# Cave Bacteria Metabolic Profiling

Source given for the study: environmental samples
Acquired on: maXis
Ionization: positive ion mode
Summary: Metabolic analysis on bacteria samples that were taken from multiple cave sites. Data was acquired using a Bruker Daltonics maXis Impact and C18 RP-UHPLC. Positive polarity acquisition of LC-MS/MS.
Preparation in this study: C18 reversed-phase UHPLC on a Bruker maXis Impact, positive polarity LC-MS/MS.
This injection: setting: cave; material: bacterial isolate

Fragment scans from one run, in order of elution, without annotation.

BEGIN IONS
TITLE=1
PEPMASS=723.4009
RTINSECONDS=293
116.0854 24
120.0799 32
137.0764 25
183.1466 26
211.1423 30
226.1213 27
227.1030 53
229.1538 100
241.1030 24
244.1286 34
245.1255 29
261.1325 39
326.2005 29
342.1783 34
344.1803 46
368.2013 24
427.2664 24
583.3250 49
END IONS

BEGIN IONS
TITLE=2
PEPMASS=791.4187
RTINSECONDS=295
120.0807 16
183.1490 29
184.1514 9
211.1417 10
215.1360 8
229.1539 100
230.1614 18
244.1281 11
258.0594 11
325.1396 55
326.1429 9
326.2055 13
353.1353 64
354.1370 13
439.2914 17
450.1877 19
563.2698 10
791.4164 10
END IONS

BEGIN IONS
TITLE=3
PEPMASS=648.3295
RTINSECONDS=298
129.0979 33
130.0623 49
211.1463 39
229.1517 100
230.1580 31
261.1591 77
273.1238 28
293.1253 25
297.1321 62
298.1361 25
348.1824 22
374.1882 35
392.1942 35
438.1815 29
501.2712 37
502.2780 41
551.2486 56
630.3199 29
END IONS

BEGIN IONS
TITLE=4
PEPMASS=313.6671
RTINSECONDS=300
84.0831 12
92.0595 11
103.0516 12
116.0705 19
146.0351 21
149.0577 21
163.0605 13
169.0889 10
188.0457 37
189.0480 20
205.0732 31
206.0562 53
231.1228 20
273.1329 100
274.0533 10
274.1380 20
278.9749 10
301.1313 23
END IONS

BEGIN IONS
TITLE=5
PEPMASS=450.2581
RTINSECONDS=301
110.0697 30
117.0156 31
129.1002 22
133.0645 48
165.0295 32
175.0133 100
176.0214 35
188.1437 25
193.0953 33
227.0476 32
231.0795 23
231.1461 24
308.1950 22
313.1145 22
321.0248 23
331.1311 64
377.0949 50
395.0977 36
END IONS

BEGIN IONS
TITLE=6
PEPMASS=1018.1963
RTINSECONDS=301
110.0712 18
120.0805 85
147.0745 20
229.1535 30
233.1650 100
251.1105 19
253.1197 62
254.1244 18
261.1586 24
266.1252 20
296.1538 20
326.2036 21
376.1849 37
377.1837 27
583.3218 21
722.3530 19
739.3700 24
755.3943 24
END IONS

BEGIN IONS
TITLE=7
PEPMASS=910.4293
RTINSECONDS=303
120.0825 9
155.0797 11
211.1432 8
217.1349 6
227.1081 9
229.1550 13
244.1302 10
337.2244 7
342.1786 8
344.1824 10
383.2268 7
384.2468 8
508.1924 7
584.2750 7
622.0447 11
638.3373 9
797.3521 11
910.4283 100
END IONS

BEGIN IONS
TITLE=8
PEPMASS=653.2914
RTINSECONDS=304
116.0690 10
130.0651 7
183.1494 6
213.1225 5
217.1169 42
218.1209 9
229.1548 6
230.1164 6
233.1242 5
243.1288 5
244.1289 6
296.1011 61
296.1481 5
298.1594 5
324.0974 100
325.1001 21
437.1832 11
438.1824 11
END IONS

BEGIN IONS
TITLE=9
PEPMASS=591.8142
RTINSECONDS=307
120.0801 26
129.0993 30
130.0672 31
183.1430 19
195.1135 18
209.1292 26
217.1298 18
229.1350 17
236.1267 17
245.1133 100
246.1129 16
280.1419 17
308.1365 18
310.1908 37
340.1958 17
342.1782 35
455.2642 16
583.3215 19
END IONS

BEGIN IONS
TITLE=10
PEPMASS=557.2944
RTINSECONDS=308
84.0484 27
86.0973 23
110.0714 29
129.1023 28
136.0788 19
195.1063 19
212.0823 29
213.0805 19
263.1370 100
280.1437 96
281.1499 28
282.1448 18
301.0786 31
308.1400 28
355.1686 18
360.1916 57
361.1940 19
363.1779 20
END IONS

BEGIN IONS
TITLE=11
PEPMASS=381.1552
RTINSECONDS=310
95.0607 4
105.0333 100
106.0353 7
110.0704 6
129.0998 5
146.0339 9
163.0611 9
185.0684 5
186.1008 8
203.1239 6
213.0633 4
214.0970 5
231.1221 22
232.1297 4
264.1251 4
280.1437 9
281.1506 6
381.1521 21
END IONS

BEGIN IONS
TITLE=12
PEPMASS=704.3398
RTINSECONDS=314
116.0720 45
120.0839 30
129.1046 30
157.1298 40
183.1499 79
184.1524 26
200.1364 27
211.1418 90
229.1557 31
305.1236 22
308.1288 21
326.2101 79
351.1430 100
352.1408 21
379.1376 81
380.1332 26
484.2440 24
622.0583 22
END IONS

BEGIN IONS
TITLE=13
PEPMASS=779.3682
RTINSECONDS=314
129.1009 3
226.1169 16
280.1439 49
281.1473 12
308.1382 100
309.1419 22
355.1595 8
472.2404 19
473.2415 4
END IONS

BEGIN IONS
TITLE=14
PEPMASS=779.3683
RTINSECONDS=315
198.1244 5
211.1412 4
226.1168 10
280.1441 61
281.1459 14
308.1390 100
309.1418 19
310.1417 7
355.1580 4
357.1715 4
455.2119 4
472.2373 19
473.2408 11
END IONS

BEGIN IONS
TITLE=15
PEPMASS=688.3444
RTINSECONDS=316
116.0694 10
129.1024 6
183.1490 45
184.1519 6
211.1437 36
229.1525 12
240.0756 9
250.0610 7
268.0721 12
295.1798 6
326.2067 10
327.2086 10
335.1494 100
336.1531 25
363.1437 49
364.1426 11
460.1931 10
636.3153 7
END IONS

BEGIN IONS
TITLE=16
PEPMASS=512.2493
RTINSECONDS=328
120.0761 3
129.1019 5
131.0532 3
136.0770 5
185.0719 5
195.0562 4
212.0818 11
213.0651 8
240.1041 3
262.1315 3
280.1440 100
281.1476 18
308.1385 26
309.1426 7
END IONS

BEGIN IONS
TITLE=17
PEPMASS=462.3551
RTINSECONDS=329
116.0677 28
129.1029 33
130.0652 20
167.0560 27
184.1666 21
185.0686 58
195.0527 26
211.1135 21
213.0675 28
219.1745 63
227.1013 28
266.1698 53
314.1277 100
315.1267 24
315.2032 20
362.2677 63
363.2708 64
462.3582 82
END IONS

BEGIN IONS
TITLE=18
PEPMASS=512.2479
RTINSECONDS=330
84.0849 17
86.0982 17
98.9862 18
183.1096 17
212.0820 32
213.0672 20
229.1539 27
245.1088 21
262.1347 17
280.1437 100
281.1486 35
292.0973 18
296.1163 16
308.1375 45
345.1082 17
383.6529 18
413.2229 18
509.2466 24
END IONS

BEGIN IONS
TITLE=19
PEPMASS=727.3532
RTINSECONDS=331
116.0710 14
129.1036 5
173.1304 6
183.1491 75
184.1505 9
211.1434 68
212.1456 6
229.1543 9
230.1501 6
289.0750 9
307.0811 6
326.2059 26
327.2090 8
374.1606 100
375.1630 24
402.1561 44
403.1592 11
499.2055 7
END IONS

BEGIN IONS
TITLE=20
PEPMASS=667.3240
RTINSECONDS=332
185.0726 4
195.0535 4
213.0636 5
229.1546 4
264.1113 100
265.1140 15
266.1176 3
292.1072 95
293.1093 25
294.1101 3
622.0250 4
END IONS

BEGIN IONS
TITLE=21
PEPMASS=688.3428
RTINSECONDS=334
116.0700 14
183.1491 76
184.1531 8
211.1436 60
212.1466 8
229.1541 10
250.0607 11
268.0701 29
269.0741 5
326.2060 27
327.2064 6
335.1494 100
336.1534 26
363.1433 65
364.1464 14
460.1954 12
461.1987 6
573.2797 3
END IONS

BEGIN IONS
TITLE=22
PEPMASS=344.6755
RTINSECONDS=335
105.0331 22
110.0708 13
116.0712 28
120.0793 6
163.0641 7
185.0703 13
213.0599 5
222.0632 7
231.1251 7
250.0610 25
251.1001 9
267.0877 21
268.0708 49
269.0734 7
279.0863 6
293.1005 8
335.1501 100
336.1506 15
END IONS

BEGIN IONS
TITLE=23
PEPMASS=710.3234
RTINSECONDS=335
120.0792 18
169.1364 15
182.0808 14
185.1622 12
211.1412 12
229.1499 13
348.1838 18
383.2078 14
453.1847 18
454.1907 16
500.1837 16
500.2212 17
516.3086 15
567.2664 14
613.2692 29
614.2783 13
639.2419 12
710.3262 100
END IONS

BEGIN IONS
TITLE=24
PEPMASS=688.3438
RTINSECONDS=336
116.0719 11
183.1489 60
184.1507 8
211.1442 50
212.1469 9
229.1541 7
250.0605 8
268.0722 19
269.0725 5
326.2048 20
327.2077 5
335.1492 100
336.1516 22
337.1564 5
363.1451 59
364.1466 8
460.1980 18
573.2930 5
END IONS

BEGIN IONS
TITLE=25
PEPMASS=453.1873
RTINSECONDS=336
97.0654 6
107.0853 4
138.0741 5
196.9866 6
198.1192 4
229.1518 4
241.1286 6
252.1465 5
261.1614 5
280.1398 6
283.2198 16
288.1408 5
312.0430 5
319.1203 6
323.2185 5
380.1568 5
399.6944 4
453.1873 100
END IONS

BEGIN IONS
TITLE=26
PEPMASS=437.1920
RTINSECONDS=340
84.0818 10
102.0592 9
110.0717 12
120.0800 8
129.1027 14
130.0652 8
160.0435 8
160.0888 7
201.1344 8
225.1475 11
231.0706 7
241.1339 13
263.9248 7
285.8260 8
297.2448 9
319.1681 8
423.1779 8
437.1918 100
END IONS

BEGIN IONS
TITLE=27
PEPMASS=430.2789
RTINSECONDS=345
103.0517 8
105.0702 8
109.0488 8
119.0836 7
120.0792 7
126.0553 10
129.0515 19
132.9854 7
133.0641 100
138.0516 9
143.1198 7
151.0794 9
181.1005 8
183.1524 7
275.2327 8
297.1325 13
321.1242 8
368.1913 8
END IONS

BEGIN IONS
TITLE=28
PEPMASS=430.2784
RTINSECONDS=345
105.0694 10
107.0795 9
123.0840 10
126.0522 12
129.0570 8
129.1396 8
131.0896 8
133.0653 100
134.0678 30
135.0818 10
173.0232 8
176.0273 8
235.1189 8
244.1062 8
244.1528 7
267.1249 8
273.0693 8
328.2014 8
END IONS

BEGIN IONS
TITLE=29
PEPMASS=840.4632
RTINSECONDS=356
229.1530 48
254.2469 14
285.2412 100
360.1917 15
365.2026 37
374.1643 36
375.1652 21
402.1523 25
403.1615 19
408.2484 43
426.2569 38
427.2607 16
437.1932 32
439.2022 18
439.2938 22
440.2766 16
470.2212 19
499.2108 19
END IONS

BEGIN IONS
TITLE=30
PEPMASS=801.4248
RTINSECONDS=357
111.0799 12
145.0741 10
183.1458 27
211.1437 25
229.1531 100
230.1582 12
289.1256 10
311.2572 12
335.1482 76
335.2393 10
363.1440 34
382.2916 10
429.2104 13
439.2918 13
460.1996 36
461.2018 11
525.7279 10
596.3783 11
END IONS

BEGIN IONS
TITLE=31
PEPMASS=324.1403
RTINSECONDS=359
124.1205 6
155.0302 11
167.0605 79
168.0621 10
181.0793 6
185.0702 100
186.0712 8
194.0713 5
195.0555 24
196.0605 7
212.0806 6
213.0645 29
214.0690 6
224.0789 6
262.1303 9
280.1431 70
280.1882 7
281.1409 11
END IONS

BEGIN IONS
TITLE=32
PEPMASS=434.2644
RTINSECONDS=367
107.0853 37
111.0443 19
119.0858 72
119.1466 17
120.0842 43
133.0624 15
135.0789 100
136.0817 18
140.0827 17
152.0315 16
169.0433 17
181.1352 15
226.0790 16
264.1251 22
303.1201 32
304.0808 16
356.6728 18
366.1880 22
END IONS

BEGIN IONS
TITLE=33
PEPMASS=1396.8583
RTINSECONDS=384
325.2724 30
326.2752 7
405.2401 5
448.2807 17
449.2833 4
466.2924 100
467.2944 25
468.2986 5
931.5757 5
END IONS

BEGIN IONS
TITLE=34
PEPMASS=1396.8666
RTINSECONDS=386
216.0657 3
325.2736 23
326.2770 8
405.2358 7
406.2503 3
448.2823 10
466.2910 100
467.2938 26
468.3004 4
488.2742 11
489.2787 5
510.2569 3
931.5731 9
END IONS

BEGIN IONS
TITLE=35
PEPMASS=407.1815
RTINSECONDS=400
95.0859 11
105.0692 15
133.0816 11
136.0817 11
158.0081 12
175.0844 10
192.0714 11
219.1632 11
221.0769 11
238.1553 13
243.1227 11
250.0866 16
259.1352 13
283.1138 12
284.1683 11
295.0876 12
304.2680 11
407.1830 100
END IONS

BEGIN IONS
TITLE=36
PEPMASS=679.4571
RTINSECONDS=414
85.0281 5
85.0996 3
110.0953 4
125.0301 4
133.0908 4
164.9315 4
238.2319 4
244.1341 4
259.2184 4
274.1258 4
286.0982 4
365.1314 9
372.2149 4
378.2021 4
388.2059 5
397.2184 4
443.9203 4
679.4565 100
END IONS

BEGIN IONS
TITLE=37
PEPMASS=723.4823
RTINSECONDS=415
89.0608 22
119.0880 21
125.8984 16
227.2011 16
313.7403 17
315.1899 25
316.2080 17
326.9673 17
337.2090 22
349.1857 16
351.2539 21
372.1037 16
455.1589 36
456.1656 17
459.2573 17
534.5515 20
683.2813 18
723.4903 100
END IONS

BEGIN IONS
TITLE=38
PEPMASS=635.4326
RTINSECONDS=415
164.9157 3
184.1034 3
189.9779 3
197.1317 3
268.0060 3
275.0810 3
315.1933 3
333.1714 3
345.2041 3
365.1310 11
365.2262 3
366.1338 4
383.7890 3
408.0511 3
408.2478 3
554.3365 3
561.0963 3
635.4307 100
END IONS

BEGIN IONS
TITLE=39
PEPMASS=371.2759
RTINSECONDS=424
80.0498 7
95.0821 11
99.0852 6
107.0796 5
123.1150 6
163.1134 5
232.9933 5
247.2093 5
267.0276 5
283.2610 5
299.0643 5
305.1459 7
327.2288 6
328.1979 5
328.2325 7
349.0744 5
369.2451 5
371.2753 100
END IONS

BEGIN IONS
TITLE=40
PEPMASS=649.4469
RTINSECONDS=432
120.0806 5
147.0511 5
173.0232 5
239.8947 5
307.2307 5
319.1823 5
321.1577 5
327.2406 7
338.1717 6
343.2275 7
347.2132 5
366.1766 5
385.1845 8
392.2111 5
403.1992 5
446.1974 5
509.3783 9
649.4470 100
END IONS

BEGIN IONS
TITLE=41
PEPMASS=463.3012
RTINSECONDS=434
101.0616 3
129.1238 3
156.0751 5
189.0502 3
197.0759 3
229.1588 3
238.9043 3
243.1197 6
269.0940 3
316.1920 3
323.1971 3
337.1629 3
343.2274 3
345.2348 4
357.1797 3
379.2001 3
386.3479 3
463.2989 100
END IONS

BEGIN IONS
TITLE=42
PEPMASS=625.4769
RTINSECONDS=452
327.2280 12
328.2298 4
393.9690 3
415.9693 4
475.9915 4
477.9870 6
540.0040 20
541.0069 7
558.0143 5
559.0192 4
622.0279 100
623.0302 58
END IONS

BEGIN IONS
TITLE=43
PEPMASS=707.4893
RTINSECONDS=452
136.1257 3
164.9310 4
175.0946 3
186.1140 4
247.2092 3
265.0918 3
327.2302 7
328.2193 3
342.1784 3
343.2088 3
371.9350 3
404.7852 3
409.2342 3
437.2198 3
579.2698 3
694.8126 3
703.4214 3
707.4874 100
END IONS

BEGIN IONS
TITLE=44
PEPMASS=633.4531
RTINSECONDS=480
81.0703 9
123.1237 8
205.0123 7
301.1380 8
302.0979 7
302.1376 15
305.2470 25
307.2163 17
327.2285 18
329.2471 9
349.2280 9
349.2736 8
351.2488 39
352.2513 14
355.2130 9
495.3958 21
614.7695 7
633.4509 100
END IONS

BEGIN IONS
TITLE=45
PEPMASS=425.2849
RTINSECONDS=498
98.0668 9
109.0965 7
123.0554 9
130.9963 7
133.1046 10
137.1388 7
175.0061 9
181.9977 7
184.9865 7
189.0175 10
267.1023 7
279.0814 6
291.1469 6
292.1721 7
301.1288 9
312.1265 7
324.3282 7
425.2869 100
END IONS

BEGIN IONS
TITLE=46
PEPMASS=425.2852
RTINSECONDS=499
98.9645 8
113.1361 8
129.0696 9
133.0679 7
151.1456 8
162.9814 8
180.9935 11
187.0767 8
211.1453 8
211.1684 10
257.1169 8
267.0992 8
281.1740 7
324.3256 14
362.0991 9
379.1498 8
386.1995 9
425.2851 100
END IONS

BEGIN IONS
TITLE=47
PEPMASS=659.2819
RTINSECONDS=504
96.0946 12
164.9286 9
180.0748 9
181.9495 10
196.0227 9
209.1283 9
217.1343 9
231.1100 9
286.1926 11
305.2536 12
325.2333 11
327.2341 9
327.2983 9
328.2297 20
355.2245 9
389.2997 9
478.2789 9
659.2853 100
END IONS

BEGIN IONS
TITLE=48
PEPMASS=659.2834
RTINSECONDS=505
86.0982 15
107.0878 13
133.0863 13
141.1317 13
164.9005 14
199.1043 12
236.1595 14
317.3562 13
325.2194 16
327.2244 14
328.2526 14
335.2528 20
351.2432 16
353.2560 13
521.4473 30
551.7566 15
606.9829 14
659.2906 100
END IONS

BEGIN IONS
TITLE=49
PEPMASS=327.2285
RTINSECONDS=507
83.0112 13
83.0945 9
95.0861 14
111.1218 12
115.9678 9
119.0828 10
123.1227 13
147.0849 10
147.1162 10
157.0939 9
166.1151 9
167.0541 9
225.7893 10
283.1273 9
303.2911 9
325.2068 13
325.2443 10
327.2271 100
END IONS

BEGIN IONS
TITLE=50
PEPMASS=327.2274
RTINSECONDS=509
76.9312 9
91.0534 24
93.0736 13
95.0819 12
111.1071 9
123.1171 9
141.0041 13
144.0964 15
146.0212 10
151.1041 9
161.1342 9
163.1539 14
179.1823 9
181.1754 9
227.7858 11
255.1160 10
284.2990 14
327.2278 100
END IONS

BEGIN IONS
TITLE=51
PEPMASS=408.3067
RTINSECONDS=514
94.0324 16
101.0596 14
109.0508 14
136.0767 19
138.1349 15
150.0891 21
178.1175 24
221.1704 27
246.1101 18
250.1758 100
251.1766 15
255.1348 16
262.1516 14
266.1715 19
267.1750 19
317.9297 17
323.1469 15
336.8969 16
END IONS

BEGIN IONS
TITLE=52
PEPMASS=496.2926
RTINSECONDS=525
145.8987 7
149.1337 7
175.1606 7
179.1263 7
189.0912 9
200.1068 7
211.1439 8
214.1103 7
226.0700 8
249.1255 6
284.8099 7
310.9965 7
336.0402 7
336.7621 7
342.9954 7
354.1508 7
437.2322 7
496.2896 100
END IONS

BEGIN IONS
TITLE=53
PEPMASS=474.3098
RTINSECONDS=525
119.0120 8
138.0574 8
144.0749 9
198.0622 8
205.1688 8
250.0629 36
251.0656 16
262.8279 8
306.1229 67
307.1226 14
308.1287 9
362.1864 100
363.1926 22
364.1807 8
418.2491 14
419.2557 18
471.3525 15
472.3718 9
END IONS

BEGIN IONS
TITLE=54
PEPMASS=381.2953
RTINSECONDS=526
80.0533 40
95.0871 52
97.0632 41
114.0897 42
128.1028 42
135.1157 90
153.1275 64
155.1378 41
170.1538 53
214.2514 94
215.2531 50
226.2194 41
247.2414 60
303.3058 84
321.3202 57
338.3417 100
339.2288 44
381.2914 47
END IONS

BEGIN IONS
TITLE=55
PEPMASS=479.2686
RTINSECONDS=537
144.0701 14
164.0947 10
219.1069 16
265.2471 11
268.0613 10
271.0998 10
276.1006 10
286.2394 12
289.0780 9
325.0829 9
328.2264 10
339.1226 12
342.1014 10
346.1501 10
349.7838 13
419.3387 9
433.1352 11
479.2637 100
END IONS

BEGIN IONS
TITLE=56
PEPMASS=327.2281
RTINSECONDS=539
77.9018 9
95.0859 7
107.0857 7
123.0818 7
133.0610 8
149.1323 7
177.1684 7
187.1147 8
190.8858 8
193.1665 8
199.1126 7
227.1142 8
231.0705 7
256.1837 10
284.2957 9
325.2157 22
325.2622 7
327.2274 100
END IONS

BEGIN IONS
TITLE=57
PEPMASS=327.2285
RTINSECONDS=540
82.0360 10
83.0872 10
93.0693 11
95.0859 8
98.9882 8
109.1006 9
143.1197 8
163.1514 8
170.9845 8
175.1159 9
181.1593 8
194.2011 8
199.1491 8
269.8869 9
284.2953 8
294.1118 8
325.2102 12
327.2288 100
END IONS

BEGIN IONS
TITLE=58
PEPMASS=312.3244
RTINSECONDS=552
93.0730 7
95.0877 7
105.0609 6
107.0794 6
116.1058 17
129.1124 7
133.0654 6
137.9568 7
149.0292 6
151.1552 6
157.1570 8
159.0795 6
183.1147 6
265.0656 6
285.2870 6
295.1965 8
310.3069 20
312.3230 100
END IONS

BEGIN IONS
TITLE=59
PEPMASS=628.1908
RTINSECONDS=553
207.0319 25
223.0638 72
224.0638 21
225.0412 48
266.9959 33
268.0033 21
281.0483 67
285.0061 54
299.0599 62
300.0624 22
341.0214 25
355.0698 100
356.0707 35
357.0671 44
359.0218 35
371.1000 20
429.0884 19
626.0268 21
END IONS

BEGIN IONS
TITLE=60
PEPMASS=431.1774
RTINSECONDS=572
107.0834 5
124.0162 3
134.0761 3
137.1315 3
180.9940 4
262.1125 3
286.2625 4
301.1513 3
341.2778 4
375.1195 3
383.2239 3
387.3245 3
391.2872 3
401.1231 3
415.1431 10
416.1481 7
422.3882 3
431.1772 100
END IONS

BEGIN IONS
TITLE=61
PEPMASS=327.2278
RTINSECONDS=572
86.0962 9
91.0543 8
107.0855 7
112.0433 9
121.1070 9
159.0790 9
169.0999 8
171.1216 13
206.1064 10
209.1853 8
213.1251 8
243.0602 8
256.2625 18
276.1629 8
287.2352 8
325.2131 8
325.3263 9
327.2274 100
END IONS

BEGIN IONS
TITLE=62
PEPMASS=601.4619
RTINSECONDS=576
86.0962 2
97.1005 2
222.1299 2
261.1160 2
293.2359 2
298.1064 2
319.2137 2
321.2287 2
335.1730 2
341.9465 2
359.2257 2
393.3725 2
413.2729 2
437.3063 2
513.9391 2
599.3222 2
599.3949 2
601.4622 100
END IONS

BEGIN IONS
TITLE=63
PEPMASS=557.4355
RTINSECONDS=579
97.1045 1
109.0652 1
173.1354 1
176.0376 1
190.8993 1
199.1068 1
200.0053 1
213.1194 1
215.0739 1
248.8555 1
263.1360 2
326.1802 1
360.2173 1
383.1463 1
437.2982 1
491.5933 1
541.3325 1
557.4363 100
END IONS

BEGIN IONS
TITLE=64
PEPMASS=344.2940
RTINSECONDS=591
107.0444 7
137.1571 6
156.0922 6
163.1479 8
171.1117 6
178.8840 6
179.1500 7
216.1070 6
218.1309 6
230.1766 6
238.2561 7
256.1802 6
271.1747 6
300.1519 6
328.2644 11
329.2707 12
330.2800 8
344.2928 100
END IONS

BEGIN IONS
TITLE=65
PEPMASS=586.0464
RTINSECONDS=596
124.0406 17
125.9919 18
135.0562 15
158.9362 15
161.0961 15
193.0972 17
197.1231 14
245.1224 15
249.1158 15
351.2410 15
373.9690 16
434.0454 14
455.9813 23
472.2892 14
475.9841 23
558.0120 100
559.0283 19
586.0446 39
END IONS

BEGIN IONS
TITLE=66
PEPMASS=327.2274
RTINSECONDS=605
93.0730 10
98.9841 6
115.9654 7
116.9930 7
120.0507 7
158.1603 6
161.1365 6
167.0872 6
187.1172 6
193.0945 6
197.1398 7
208.1632 6
210.8880 6
247.1994 6
282.2678 6
285.2781 6
325.2122 10
327.2272 100
END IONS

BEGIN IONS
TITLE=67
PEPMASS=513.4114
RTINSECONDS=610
110.1140 6
181.9457 6
191.1851 6
226.1804 7
227.8966 6
239.1345 6
271.1945 6
343.1571 7
347.2269 6
347.2818 6
363.7976 6
406.3300 6
444.1419 6
469.3375 11
470.3240 6
471.3410 6
511.4253 6
513.4104 100
END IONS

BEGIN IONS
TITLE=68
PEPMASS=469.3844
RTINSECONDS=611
82.9458 8
163.1107 8
181.1110 8
191.0065 9
211.1335 8
214.2498 9
278.2648 9
285.0131 7
287.1648 7
302.0458 7
311.0804 8
375.2606 10
375.3543 9
399.2849 9
407.3846 7
466.5390 9
467.3704 11
469.3855 100
END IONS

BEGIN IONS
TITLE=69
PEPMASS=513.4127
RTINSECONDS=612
109.0985 10
120.0616 8
133.0861 9
147.9998 8
195.0690 7
212.8816 7
256.2567 8
267.1410 7
303.2457 9
329.2410 7
334.8059 7
336.7947 13
342.2115 7
383.2477 8
428.1685 7
469.3269 11
510.2556 8
513.4116 100
END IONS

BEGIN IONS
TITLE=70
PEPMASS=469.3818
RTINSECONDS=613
89.0557 7
109.1006 8
110.1036 7
120.0464 8
147.0751 8
173.0152 10
196.1014 7
235.2407 7
245.1474 10
267.0403 8
271.1618 7
290.1266 7
301.1448 8
309.2147 8
343.2272 7
409.1397 7
466.5349 8
469.3842 100
END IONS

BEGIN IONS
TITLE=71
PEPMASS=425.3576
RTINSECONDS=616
109.1015 14
114.0873 8
121.1094 13
172.9969 9
182.1505 9
183.0449 8
184.0548 8
193.2079 8
212.8002 8
252.1338 8
271.1684 8
287.0504 12
292.8041 8
361.8190 11
363.1890 8
377.3404 8
423.3184 18
425.3593 100
END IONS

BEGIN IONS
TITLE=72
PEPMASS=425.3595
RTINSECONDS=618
95.0878 10
115.9698 10
123.0862 8
123.1203 9
142.9415 8
148.9833 9
162.9788 8
168.9787 10
170.9880 11
177.1631 9
285.1139 8
307.2292 9
309.0890 10
319.1147 9
340.2106 11
341.2453 9
369.2984 8
425.3560 100
END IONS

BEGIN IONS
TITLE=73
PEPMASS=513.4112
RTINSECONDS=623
129.1058 5
146.9065 5
168.8857 6
256.2597 9
261.0682 5
264.1089 5
286.8485 6
291.7983 5
313.1350 5
318.7977 9
347.2087 5
381.8056 6
453.2603 8
469.3553 5
470.3091 6
477.4611 5
511.4428 9
513.4109 100
END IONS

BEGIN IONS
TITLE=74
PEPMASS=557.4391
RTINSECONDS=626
82.9460 9
156.0428 11
168.0910 9
189.0448 9
225.0998 9
228.1400 9
228.9243 9
277.1422 9
305.2501 10
323.2510 9
343.2184 9
353.9527 9
365.2150 9
389.2256 8
397.2305 9
398.3365 11
555.5168 9
557.4360 100
END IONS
